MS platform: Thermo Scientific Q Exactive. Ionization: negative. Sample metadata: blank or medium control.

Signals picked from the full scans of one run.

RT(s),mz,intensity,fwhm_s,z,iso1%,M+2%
194,105.961,2.6e4,96,-,-,-
194,188.905,2.2e4,8,-,-,-
195,106.025,6.7e4,17,-,-,-
195,328.984,2.1e4,6,-,-,-
195,179.035,2.0e4,8,-,-,-
195,85.974,4.2e4,3,-,-,-
196,141.071,1.1e5,14,-,-,-
196,165.041,8.6e4,2,-,-,-
196,147.023,5.7e4,9,-,-,-
196,222.915,2.5e4,66,-,-,-
196,181.014,2.4e4,21,-,-,-
196,377.900,2.2e4,18,-,-,-
196,313.909,2.7e4,70,-,-,-
197,91.030,2.8e4,2,-,-,-
197,262.944,2.0e4,4,-,-,-
197,144.965,2.0e4,24,-,-,-
198,140.963,1.1e5,5,-,-,-
198,146.908,7.5e4,4,-,-,-
198,352.213,2.0e4,7,-,-,-
198,103.015,2.0e4,4,-,-,-
199,165.041,7.9e4,5,-,-,-
199,93.021,2.5e4,27,-,-,-
199,195.077,2.1e4,33,-,-,-
199,141.071,1.1e5,8,-,-,-
199,91.030,3.4e4,2,-,-,-
200,117.929,2.0e4,16,-,-,-
201,271.936,6.4e4,69,-,-,-
201,334.933,3.5e4,71,-,-,-
201,161.022,2.8e4,30,-,-,-
201,272.922,2.3e4,8,-,-,-
201,213.113,2.0e4,11,-,-,-
201,107.036,2.8e4,53,-,-,-
202,91.030,2.9e4,4,-,-,-
202,129.031,2.1e4,11,-,-,-
202,187.134,2.0e4,23,-,-,-
203,240.964,3.5e4,69,-,-,-
203,155.874,2.5e4,54,-,-,-
204,116.080,2.0e4,5,-,-,-
204,239.092,2.0e4,5,-,-,-
205,106.025,6.6e4,13,-,-,-
205,147.023,5.5e4,16,-,-,-
205,228.205,2.1e4,33,-,-,-
205,352.878,2.0e4,4,-,-,-
205,146.021,2.0e4,33,-,-,-
205,165.041,8.4e4,4,-,-,-
205,176.984,8.1e4,74,-,-,-
205,401.899,3.4e4,68,-,-,-
205,149.945,2.8e4,70,-,-,-
205,197.129,2.4e4,17,-,-,-
205,193.108,2.1e4,6,-,-,-
205,262.944,2.0e4,4,-,-,-
206,294.903,2.1e4,4,-,-,-
207,286.906,3.2e4,65,-,-,-
207,251.935,3.0e4,74,-,-,-
207,114.936,2.6e4,94,-,-,-
207,343.285,2.0e4,2,-,-,-
207,267.900,4.0e4,50,-,-,-
208,135.956,5.8e4,72,-,-,-
208,128.072,2.1e4,4,-,-,-
208,190.016,4.1e4,152,-,-,-
208,124.004,2.9e4,45,-,-,-
208,147.970,2.0e4,4,-,-,-
209,196.994,2.2e4,46,-,-,-
209,326.208,2.0e4,10,-,-,-
210,223.919,3.2e4,78,-,-,-
210,220.996,2.2e4,19,-,-,-
210,201.020,3.7e4,74,-,-,-
210,88.997,3.1e4,33,-,-,-
210,147.005,2.9e4,106,-,-,-
211,118.994,1.5e5,4,-,-,-
211,140.964,1.0e5,4,-,-,-
211,105.955,6.1e4,7,-,-,-
211,85.974,5.2e4,8,-,-,-
211,215.129,2.4e4,14,-,-,-
211,195.139,2.1e4,13,-,-,-
211,153.030,2.0e4,14,-,-,-
211,155.046,2.0e4,8,-,-,-
211,180.941,7.2e4,126,-,-,-
211,92.034,3.3e4,18,-,-,-
211,89.051,2.9e4,43,-,-,-
211,104.035,2.1e4,5,-,-,-
212,337.908,5.9e4,68,-,-,-
212,225.149,2.1e4,17,-,-,-
213,358.895,3.5e4,71,-,-,-
213,339.200,2.3e4,23,-,-,-
213,221.154,2.1e4,44,-,-,-
213,184.968,2.0e4,24,-,-,-
213,140.963,1.1e5,10,-,-,-
213,148.970,9.5e4,149,-,-,-
213,147.963,5.7e4,149,-,-,-
213,181.947,2.4e4,31,-,-,-
213,220.934,2.3e4,15,-,-,-
213,144.965,2.2e4,33,-,-,-
215,179.071,2.1e4,16,-,-,-
216,240.925,2.2e4,43,-,-,-
216,289.891,2.0e4,40,-,-,-
216,285.271,2.0e4,19,-,-,-
216,165.041,8.5e4,15,-,-,-
216,134.973,3.1e4,75,-,-,-
216,121.014,2.2e4,49,-,-,-
218,172.098,2.1e4,13,-,-,-
218,262.944,2.1e4,12,-,-,-
219,140.964,9.3e4,5,-,-,-
219,85.974,5.1e4,5,-,-,-
219,316.979,2.7e4,54,-,-,-
219,289.902,2.1e4,5,-,-,-
219,158.072,2.0e4,7,-,-,-
221,127.897,2.8e4,117,-,-,-
222,200.023,6.4e4,129,-,-,-
222,147.946,5.5e4,69,-,-,-
222,273.917,6.1e4,73,-,-,-
222,247.937,3.7e4,62,-,-,-
222,220.944,2.5e4,72,-,-,-
223,180.926,3.2e4,59,-,-,-
223,356.914,3.1e4,70,-,-,-
224,141.071,1.0e5,11,-,-,-
224,292.923,8.4e4,69,-,-,-
224,105.955,6.0e4,9,-,-,-
224,91.030,3.5e4,28,-,-,-
224,139.023,2.8e4,42,-,-,-
224,106.024,6.8e4,8,-,-,-
224,195.139,2.2e4,27,-,-,-
224,220.934,2.2e4,10,-,-,-
224,241.145,2.1e4,77,-,-,-
225,119.076,1.4e5,4,-,-,-
225,141.070,8.0e4,4,-,-,-
225,124.004,2.4e4,54,-,-,-
225,197.129,2.3e4,21,-,-,-
225,305.023,2.2e4,12,-,-,-
225,118.051,2.0e4,4,-,-,-
226,118.993,1.7e5,4,-,-,-
226,225.994,8.9e4,76,-,-,-
226,165.041,7.8e4,9,-,-,-
227,140.963,1.0e5,11,-,-,-
227,105.954,6.8e4,11,-,-,-
227,186.113,2.2e4,40,-,-,-
228,104.035,2.0e4,3,-,-,-
228,166.957,2.0e4,4,-,-,-
228,147.970,2.0e4,23,-,-,-
230,142.016,2.1e4,10,-,-,-
230,118.993,1.6e5,3,-,-,-
231,240.059,2.7e4,73,-,-,-
231,153.030,2.1e4,36,-,-,-
231,105.046,2.0e4,6,-,-,-
233,155.874,2.0e4,9,-,-,-
234,119.076,1.2e5,7,-,-,-
234,159.965,3.3e4,131,-,-,-
234,253.217,2.1e4,11,-,-,-
235,105.961,2.6e4,102,-,-,-
236,316.921,9.5e4,70,-,-,-
236,289.948,4.6e4,73,-,-,-
236,286.974,3.1e4,79,-,-,-
236,187.861,2.0e4,16,-,-,-
237,141.071,9.5e4,13,-,-,-
237,106.024,6.7e4,17,-,-,-
237,147.023,5.6e4,16,-,-,-
237,377.900,2.6e4,38,-,-,-
237,121.014,2.2e4,7,-,-,-
239,183.984,1.3e5,129,-,-,-
239,133.051,4.1e4,59,-,-,-
239,328.984,2.1e4,9,-,-,-
240,76.012,2.3e4,16,-,-,-
240,118.993,1.6e5,5,-,-,-
240,140.963,8.8e4,5,-,-,-
240,85.974,6.6e4,5,-,-,-
240,83.996,2.3e4,50,-,-,-
240,229.144,2.1e4,23,-,-,-
240,240.925,2.0e4,11,-,-,-
241,228.969,4.3e4,70,-,-,-
241,247.899,2.2e4,8,-,-,-
242,177.056,2.1e4,8,-,-,-
242,158.072,2.0e4,25,-,-,-
243,105.955,4.7e4,4,-,-,-
243,146.909,3.1e4,5,-,-,-
243,249.892,3.4e4,15,-,-,-
244,247.892,1.2e5,20,-,-,-
244,197.906,4.7e4,14,-,-,-
244,198.904,3.5e4,54,-,-,-
244,211.953,2.8e4,56,-,-,-
244,343.285,2.1e4,22,-,-,-
245,241.899,9.2e4,27,-,-,-
245,181.025,2.4e4,47,-,-,-
245,122.894,2.2e4,7,-,-,-
245,131.091,2.1e4,19,-,-,-
245,119.077,1.7e5,13,-,-,-
245,216.880,3.9e4,47,-,-,-
246,102.020,6.7e4,13,-,-,-
248,118.994,1.5e5,4,-,-,-
248,85.974,6.6e4,2,-,-,-
248,204.913,3.1e4,84,-,-,-
248,294.903,2.3e4,18,-,-,-
249,120.041,2.2e4,44,-,-,-
250,259.073,3.0e4,7,-,-,-
250,328.984,2.0e4,7,-,-,-
251,78.919,3.0e4,80,-,-,-
251,175.061,2.1e4,18,-,-,-
251,237.950,2.8e4,90,-,-,-
251,340.924,2.2e4,13,-,-,-
251,257.139,2.1e4,19,-,-,-
252,184.968,2.8e4,18,-,-,-
